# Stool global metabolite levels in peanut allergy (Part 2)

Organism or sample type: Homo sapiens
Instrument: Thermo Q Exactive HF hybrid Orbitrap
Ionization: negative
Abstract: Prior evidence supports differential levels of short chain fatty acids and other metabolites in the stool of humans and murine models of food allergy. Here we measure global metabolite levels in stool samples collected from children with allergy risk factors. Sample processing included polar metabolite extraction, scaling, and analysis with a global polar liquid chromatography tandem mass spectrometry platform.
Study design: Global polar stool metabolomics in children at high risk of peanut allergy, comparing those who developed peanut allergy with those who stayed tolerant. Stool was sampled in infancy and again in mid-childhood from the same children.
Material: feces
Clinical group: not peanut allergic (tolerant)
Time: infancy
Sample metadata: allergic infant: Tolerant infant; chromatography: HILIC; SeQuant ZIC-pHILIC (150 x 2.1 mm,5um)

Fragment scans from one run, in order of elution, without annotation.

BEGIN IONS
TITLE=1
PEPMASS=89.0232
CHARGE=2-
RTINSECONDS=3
71.0128 2
87.0077 2
89.0235 100
END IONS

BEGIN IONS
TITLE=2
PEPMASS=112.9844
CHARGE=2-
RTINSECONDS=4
68.9947 100
112.9847 11
END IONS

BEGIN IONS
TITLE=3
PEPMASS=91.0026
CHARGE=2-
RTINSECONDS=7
59.0128 26
59.9662 12
71.0126 2
74.9897 100
75.9611 4
93.0003 76
END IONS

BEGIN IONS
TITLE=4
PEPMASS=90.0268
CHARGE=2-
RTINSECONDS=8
64.4265 13
71.1981 7
71.9156 11
71.9556 8
74.9545 9
75.0042 9
75.0083 10
77.5929 7
77.7611 9
77.9559 8
78.2739 8
78.3048 12
78.3633 7
78.3688 8
81.7393 9
81.8725 8
85.5496 8
86.3756 8
90.0268 100
93.9248 9
101.0855 9
107.8953 11
END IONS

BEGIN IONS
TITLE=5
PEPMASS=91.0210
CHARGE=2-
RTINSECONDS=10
59.0128 15
59.9663 10
74.9897 100
75.9612 5
91.0212 21
93.0003 72
END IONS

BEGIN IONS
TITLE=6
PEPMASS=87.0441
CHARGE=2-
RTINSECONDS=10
54.1291 2
64.4173 2
70.6989 2
71.2709 2
71.3045 2
76.6305 1
77.5992 2
77.6511 1
77.6675 2
77.6973 1
81.0877 2
82.1570 2
84.8327 2
84.8552 2
87.0442 100
88.8495 2
93.0813 2
93.1770 2
96.2293 2
97.7272 2
END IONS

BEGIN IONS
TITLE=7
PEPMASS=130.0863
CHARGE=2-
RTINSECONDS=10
54.1298 1
54.8299 1
74.3238 1
77.5338 1
77.9479 1
80.9535 1
84.5615 1
84.6211 1
102.5441 1
102.5516 1
130.0865 100
133.3463 1
138.5677 1
END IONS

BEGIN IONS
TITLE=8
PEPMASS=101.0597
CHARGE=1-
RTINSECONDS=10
56.9947 14
60.9920 7
101.0598 100
END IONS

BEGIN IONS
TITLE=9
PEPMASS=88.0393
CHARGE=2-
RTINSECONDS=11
54.1319 2
58.9413 2
66.1140 1
68.7236 1
74.6882 2
74.9010 2
77.8275 2
78.0387 2
78.2605 2
78.2864 2
81.7797 2
88.0394 100
100.9417 2
107.8926 2
END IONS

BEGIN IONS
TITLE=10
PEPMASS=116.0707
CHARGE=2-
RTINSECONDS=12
62.8092 2
74.2380 3
74.3603 2
77.4998 3
77.7607 3
86.3749 4
89.3872 3
116.0708 100
133.5304 3
END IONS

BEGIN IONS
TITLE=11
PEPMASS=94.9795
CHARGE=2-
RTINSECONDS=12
76.9690 100
94.9796 44
END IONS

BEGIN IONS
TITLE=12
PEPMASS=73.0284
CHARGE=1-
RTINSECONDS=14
58.8917 1
73.0285 100
END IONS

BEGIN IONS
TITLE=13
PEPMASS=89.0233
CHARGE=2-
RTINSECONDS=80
53.2043 1
54.1332 1
63.1213 1
64.4213 1
70.9194 1
71.0129 2
74.0054 1
77.1845 1
77.2192 1
77.9518 1
80.6752 1
84.1926 1
87.0074 1
89.0234 100
92.5395 1
92.5596 1
102.3471 1
107.8899 1
END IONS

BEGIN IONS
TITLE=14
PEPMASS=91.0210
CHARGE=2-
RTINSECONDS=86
59.0126 3
59.9662 11
74.9897 100
75.9610 5
91.0211 17
93.0003 71
END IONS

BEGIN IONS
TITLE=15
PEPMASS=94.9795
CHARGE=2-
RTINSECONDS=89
76.9690 100
94.9796 43
END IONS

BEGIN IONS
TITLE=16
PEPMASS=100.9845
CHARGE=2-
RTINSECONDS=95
56.9947 100
60.9921 45
62.7067 3
70.7040 4
74.0686 4
77.0550 4
77.3020 5
80.7165 4
84.5192 4
86.3713 5
97.1722 4
107.8876 5
END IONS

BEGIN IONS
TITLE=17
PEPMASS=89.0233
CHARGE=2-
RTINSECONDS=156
54.1278 1
58.9376 2
59.0127 2
64.4175 2
70.4349 1
70.4391 2
71.0129 2
73.4245 1
73.4555 2
76.6096 2
76.6522 1
76.6628 2
77.9454 2
80.1456 2
83.6600 1
83.7766 2
83.7883 2
83.7932 2
89.0234 100
91.9478 2
106.6530 2
107.8847 2
END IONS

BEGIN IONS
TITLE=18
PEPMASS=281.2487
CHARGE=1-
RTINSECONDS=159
96.9590 1
281.2490 100
END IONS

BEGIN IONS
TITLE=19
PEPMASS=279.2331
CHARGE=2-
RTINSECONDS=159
279.2334 100
END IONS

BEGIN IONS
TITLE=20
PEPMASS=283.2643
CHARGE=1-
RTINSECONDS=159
283.2646 100
END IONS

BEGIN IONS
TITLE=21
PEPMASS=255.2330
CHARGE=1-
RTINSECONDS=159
154.9836 1
255.2334 100
END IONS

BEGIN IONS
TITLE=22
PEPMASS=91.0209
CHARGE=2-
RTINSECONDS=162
59.0126 2
59.9662 12
74.9898 100
75.9614 5
91.0212 16
93.0003 69
END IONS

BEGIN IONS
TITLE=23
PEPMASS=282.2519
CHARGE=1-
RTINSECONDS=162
282.2525 100
END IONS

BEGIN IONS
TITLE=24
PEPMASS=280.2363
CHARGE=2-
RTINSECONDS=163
79.9561 1
96.9590 6
280.2368 100
END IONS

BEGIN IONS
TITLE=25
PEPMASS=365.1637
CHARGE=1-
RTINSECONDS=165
80.9642 100
365.1644 71
END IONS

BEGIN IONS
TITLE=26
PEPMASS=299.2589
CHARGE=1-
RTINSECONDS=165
299.2598 100
END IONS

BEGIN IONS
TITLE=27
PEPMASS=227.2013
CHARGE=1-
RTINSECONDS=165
227.2018 100
END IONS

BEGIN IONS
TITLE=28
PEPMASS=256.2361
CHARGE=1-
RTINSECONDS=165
256.2367 100
END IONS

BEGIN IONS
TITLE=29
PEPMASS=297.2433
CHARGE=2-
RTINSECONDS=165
79.9563 3
96.9586 1
119.0494 7
183.0118 44
185.1180 14
197.0282 2
279.2340 1
297.2437 100
END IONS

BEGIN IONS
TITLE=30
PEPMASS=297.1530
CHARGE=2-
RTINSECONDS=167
79.9564 4
96.9588 1
119.0493 8
170.0040 1
183.0118 47
185.1179 22
197.0278 2
279.2324 2
297.1542 100
300.3751 1
END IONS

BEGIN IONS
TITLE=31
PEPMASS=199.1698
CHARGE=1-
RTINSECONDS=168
199.1703 100
END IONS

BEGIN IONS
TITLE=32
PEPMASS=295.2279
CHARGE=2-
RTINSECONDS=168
79.9562 3
96.9591 7
171.1019 4
183.1022 1
185.1180 3
195.1389 6
223.1704 1
277.2179 13
295.2284 100
END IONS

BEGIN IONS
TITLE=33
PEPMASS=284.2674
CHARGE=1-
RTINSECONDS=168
130.0865 1
284.2681 100
END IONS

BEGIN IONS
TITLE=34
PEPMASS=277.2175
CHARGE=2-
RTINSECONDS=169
79.9560 1
277.2177 100
END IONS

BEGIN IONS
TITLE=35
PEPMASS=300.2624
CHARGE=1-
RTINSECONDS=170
96.9591 1
300.2632 100
END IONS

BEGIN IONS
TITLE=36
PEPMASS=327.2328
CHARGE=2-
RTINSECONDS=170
58.9381 1
59.0128 7
77.9454 1
79.9563 2
80.1592 1
107.8832 1
119.0492 3
121.7903 1
133.2983 1
135.1171 1
138.5688 1
171.1019 1
183.0107 1
183.7030 1
184.0136 1
185.0064 11
220.3568 1
229.1967 8
281.2500 6
283.2437 45
309.2071 1
327.2323 100
END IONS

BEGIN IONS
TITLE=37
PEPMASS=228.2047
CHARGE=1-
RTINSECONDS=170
228.2052 100
END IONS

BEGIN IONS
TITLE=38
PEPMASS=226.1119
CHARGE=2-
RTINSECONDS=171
79.9563 3
96.9591 36
226.1123 100
END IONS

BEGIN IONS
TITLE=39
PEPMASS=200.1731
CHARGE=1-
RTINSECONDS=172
200.1737 100
END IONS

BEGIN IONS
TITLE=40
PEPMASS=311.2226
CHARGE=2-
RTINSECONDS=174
79.9563 6
96.9591 7
119.0493 13
139.1119 3
170.0035 2
171.1022 10
183.0118 71
185.1178 2
197.0273 4
197.1178 3
199.1339 2
211.1340 8
275.2014 2
293.2127 25
311.2234 100
END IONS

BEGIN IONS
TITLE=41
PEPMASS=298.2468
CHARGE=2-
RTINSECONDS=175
116.0709 2
183.0120 1
184.0148 1
185.1179 7
186.1213 8
280.2366 1
298.2470 100
END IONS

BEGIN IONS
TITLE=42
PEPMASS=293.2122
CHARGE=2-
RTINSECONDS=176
71.0130 1
96.9589 1
113.0961 2
167.1071 1
171.1021 1
183.1021 1
185.1180 1
205.1232 1
220.1472 2
221.1549 5
235.1696 2
236.1053 6
249.2231 1
275.2024 6
293.2127 100
END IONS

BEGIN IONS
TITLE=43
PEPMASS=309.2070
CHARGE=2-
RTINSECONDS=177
79.9563 3
83.0493 4
96.9590 9
99.0805 4
113.0967 3
125.0960 2
137.0964 7
139.1117 2
151.1122 4
155.1071 12
165.1280 6
167.1069 2
171.1021 19
181.1231 4
185.1179 11
193.1231 5
195.1023 9
209.1182 33
247.2072 8
265.2177 3
291.1971 65
309.2077 100
END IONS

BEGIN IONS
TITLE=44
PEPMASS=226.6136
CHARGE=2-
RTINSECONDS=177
79.9563 3
96.9591 32
97.9582 1
98.9550 1
226.6139 100
END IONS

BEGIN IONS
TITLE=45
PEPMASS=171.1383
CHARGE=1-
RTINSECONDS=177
171.1386 100
END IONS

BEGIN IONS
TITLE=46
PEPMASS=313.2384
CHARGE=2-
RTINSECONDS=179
96.9590 1
129.0912 1
171.1024 1
183.1383 2
185.0080 1
185.1185 1
201.1131 5
277.2173 1
295.2282 4
313.2390 100
END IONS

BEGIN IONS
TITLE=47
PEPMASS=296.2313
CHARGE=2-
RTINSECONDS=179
79.9560 2
84.3727 1
96.9591 13
133.1626 1
155.3116 1
171.1024 2
172.1055 2
185.1180 2
186.1215 3
195.1389 2
196.1422 3
220.1140 1
224.1739 2
278.1866 1
278.2213 14
296.2318 100
END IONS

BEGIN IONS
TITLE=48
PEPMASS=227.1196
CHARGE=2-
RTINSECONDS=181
79.9561 2
96.9591 22
98.9546 8
98.9628 2
227.1182 100
313.1450 1
355.2630 2
357.2753 2
END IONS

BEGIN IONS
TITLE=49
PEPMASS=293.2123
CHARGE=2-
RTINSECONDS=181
57.0334 1
71.0126 1
79.9563 1
96.9592 1
113.0959 2
145.1223 1
171.1016 1
183.1030 1
185.1181 1
195.1382 1
205.1225 2
220.1474 3
221.1546 7
235.1696 3
236.1053 7
249.2211 1
275.2019 8
293.2125 100
END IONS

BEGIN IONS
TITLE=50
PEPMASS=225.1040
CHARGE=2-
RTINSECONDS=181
79.9564 3
96.9591 33
225.1044 100
END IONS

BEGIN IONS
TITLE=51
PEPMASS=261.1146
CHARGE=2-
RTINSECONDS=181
79.9560 1
96.9591 27
99.0442 2
261.1149 100
421.2068 2
423.1834 1
425.2700 1
END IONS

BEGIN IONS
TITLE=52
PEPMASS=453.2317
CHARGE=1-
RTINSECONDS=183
79.9564 5
96.9591 70
453.2325 100
END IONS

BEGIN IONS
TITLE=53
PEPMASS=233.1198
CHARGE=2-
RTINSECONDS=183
79.9564 1
96.9591 20
120.0811 2
233.1203 100
325.1492 2
369.2433 1
369.2867 1
END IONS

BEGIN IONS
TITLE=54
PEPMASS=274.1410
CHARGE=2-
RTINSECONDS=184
79.9563 1
95.9513 2
96.9591 7
274.1416 100
287.1329 1
435.2214 1
END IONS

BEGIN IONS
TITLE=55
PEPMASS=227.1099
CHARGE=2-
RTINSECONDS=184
79.9564 7
93.0331 3
96.9591 100
98.9550 37
98.9629 5
313.1505 7
355.2686 6
357.2779 9
END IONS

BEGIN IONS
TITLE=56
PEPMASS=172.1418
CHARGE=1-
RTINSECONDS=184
172.1421 100
END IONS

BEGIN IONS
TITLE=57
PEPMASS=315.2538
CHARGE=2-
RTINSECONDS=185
79.9561 2
96.9592 2
132.9457 1
297.2419 1
315.2544 100
END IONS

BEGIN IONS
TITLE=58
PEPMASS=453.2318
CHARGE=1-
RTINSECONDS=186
79.9562 5
96.9591 70
453.2321 100
END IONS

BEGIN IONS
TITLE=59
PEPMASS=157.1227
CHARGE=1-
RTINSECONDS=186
58.9432 1
73.0877 1
79.9101 1
96.1227 1
100.9450 1
133.0687 1
136.9079 1
136.9201 1
157.1228 100
END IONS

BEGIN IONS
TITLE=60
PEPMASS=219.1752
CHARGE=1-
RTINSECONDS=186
77.0926 1
77.0974 1
84.1153 1
96.9588 3
107.8929 1
117.8778 1
132.8278 1
133.0650 1
154.9327 1
159.0883 1
183.0479 1
207.0299 1
219.1754 100
END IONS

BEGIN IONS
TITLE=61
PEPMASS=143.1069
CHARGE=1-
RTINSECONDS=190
58.9405 1
65.0566 1
80.0378 1
91.9312 1
107.8870 1
125.8339 1
143.1071 100
END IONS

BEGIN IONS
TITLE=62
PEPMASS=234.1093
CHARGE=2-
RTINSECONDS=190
59.0128 3
76.3900 1
76.5515 1
79.9559 2
86.0598 2
96.9591 27
98.0597 1
98.9543 3
138.5899 1
147.0438 3
164.0711 10
234.1097 100
327.1297 1
371.2586 1
409.2059 6
END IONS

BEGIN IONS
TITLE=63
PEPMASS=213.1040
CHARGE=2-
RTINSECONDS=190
76.3259 3
79.9564 62
95.9513 48
96.0494 3
96.9591 59
133.0977 4
137.0961 3
141.1019 3
155.2442 3
163.0758 9
213.1047 100
219.0701 10
233.0855 8
273.1165 29
286.1252 9
287.1327 22
288.1403 3
299.1330 5
301.1501 15
346.2169 9
367.1960 39
382.2177 30
END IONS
